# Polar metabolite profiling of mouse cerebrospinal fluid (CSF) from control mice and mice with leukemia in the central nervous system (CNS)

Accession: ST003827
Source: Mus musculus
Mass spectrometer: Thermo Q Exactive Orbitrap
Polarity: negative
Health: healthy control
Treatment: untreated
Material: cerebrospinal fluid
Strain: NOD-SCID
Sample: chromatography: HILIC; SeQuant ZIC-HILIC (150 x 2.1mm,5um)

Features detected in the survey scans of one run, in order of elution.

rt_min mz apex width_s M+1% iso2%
12.15 191.010 5.9e5 8 - -
12.15 153.991 5.3e5 10 - -
12.15 137.036 5.0e5 27 - -
12.15 154.003 4.8e5 8 - -
12.15 314.865 4.3e5 10 - -
12.15 390.037 4.1e5 8 - -
12.18 96.970 5.0e6 13 - -
12.18 304.983 2.6e6 15 10 -
12.18 407.028 2.6e6 11 13 -
12.18 363.038 2.2e6 44 20 -
12.18 245.039 2.1e6 468 - -
12.18 409.044 1.8e6 15 12 -
12.18 216.910 1.5e6 13 - -
12.18 196.924 1.4e6 11 - -
12.18 193.024 1.2e6 16 - -
12.18 212.989 1.1e6 13 - -
12.18 391.033 1.0e6 10 - -
12.18 288.988 8.6e5 10 - -
12.18 285.988 8.0e5 13 - -
12.18 406.032 6.5e5 11 - -
12.18 362.042 6.2e5 26 - -
12.18 408.048 5.1e5 12 - -
12.18 388.034 5.0e5 11 - -
12.18 187.008 4.0e5 11 - -
12.18 127.015 3.9e5 68 - -
12.21 231.000 4.8e5 16 - -
12.23 221.030 2.8e6 13 - -
12.23 142.015 2.8e6 16 - -
12.23 318.047 1.3e6 19 21 -
12.23 422.039 9.1e5 16 - -
12.23 271.010 7.9e5 17 5 -
12.23 197.995 6.9e5 50 - -
12.23 174.041 6.5e5 19 - -
12.23 191.029 6.2e5 13 - -
12.23 254.982 5.7e5 16 - -
12.23 112.012 5.2e5 18 - -
12.23 135.035 4.3e5 8 - -
12.26 294.994 1.1e6 23 - -
12.26 144.030 6.3e5 128 - -
12.26 153.990 4.7e5 8 - -
12.26 440.050 4.4e5 8 28 -
12.28 380.084 7.4e5 12 - -
12.29 193.036 4.5e5 53 - -
12.31 438.034 6.7e5 10 17 -
12.31 217.035 1.1e6 27 - -
12.31 197.977 1.0e6 29 - -
12.31 154.003 5.7e5 6 - -
12.31 393.012 4.8e5 5 - -
12.31 431.048 4.3e5 21 - -
12.34 96.970 4.4e6 49 - -
12.34 155.993 4.0e6 98 - -
12.34 231.015 3.0e6 13 9 -
12.34 175.025 1.7e6 36 - -
12.34 244.046 1.6e6 10 - -
12.34 205.036 1.4e6 21 - -
12.34 449.058 1.1e6 15 - -
12.34 366.069 7.8e5 13 19 -
12.34 404.029 6.8e5 14 - -
12.34 286.920 5.9e5 40 - -
12.34 367.053 5.6e5 19 - -
12.34 312.008 5.5e5 20 - -
12.34 335.026 5.5e5 16 - -
12.34 219.176 5.3e5 8 - -
12.34 157.014 4.6e5 29 - -
12.34 125.995 4.5e5 53 - -
12.34 288.037 4.5e5 36 - -
12.34 316.032 4.4e5 17 - -
12.37 136.994 9.1e5 58 - -
12.37 208.018 6.0e5 13 - -
12.37 460.901 5.7e5 48 - -
12.39 319.031 4.6e6 13 - -
12.39 215.020 2.1e6 19 - -
12.39 310.989 2.0e6 10 - -
12.39 257.982 6.7e5 5 - -
12.39 153.991 6.6e5 11 - -
12.39 315.036 5.9e5 24 - -
12.39 309.992 5.1e5 10 - -
12.39 90.971 4.9e5 21 - -
12.39 73.030 4.5e5 42 - -
12.41 249.025 2.1e6 13 9 -
12.42 362.074 3.2e6 13 12 -
12.42 250.046 4.6e5 10 - -
12.42 235.046 4.5e5 23 - -
12.42 388.967 4.3e5 12 7 -
12.45 381.049 2.1e6 21 - -
12.45 249.045 1.8e6 13 - -
12.45 270.011 8.2e5 12 - -
12.45 380.053 6.1e5 19 - -
12.47 116.983 2.9e6 15 - -
12.47 313.005 1.8e6 27 - -
12.47 197.009 5.9e5 19 - -
12.47 239.020 4.8e5 16 - -
12.47 154.004 4.4e5 8 - -
12.47 352.042 4.0e5 19 - -
12.50 390.069 1.5e6 15 - -
12.50 453.090 8.8e5 19 - -
12.50 421.063 7.3e5 21 - -
12.50 313.020 4.7e5 21 - -
12.50 497.058 4.2e5 17 - -
12.52 237.025 8.9e5 19 - -
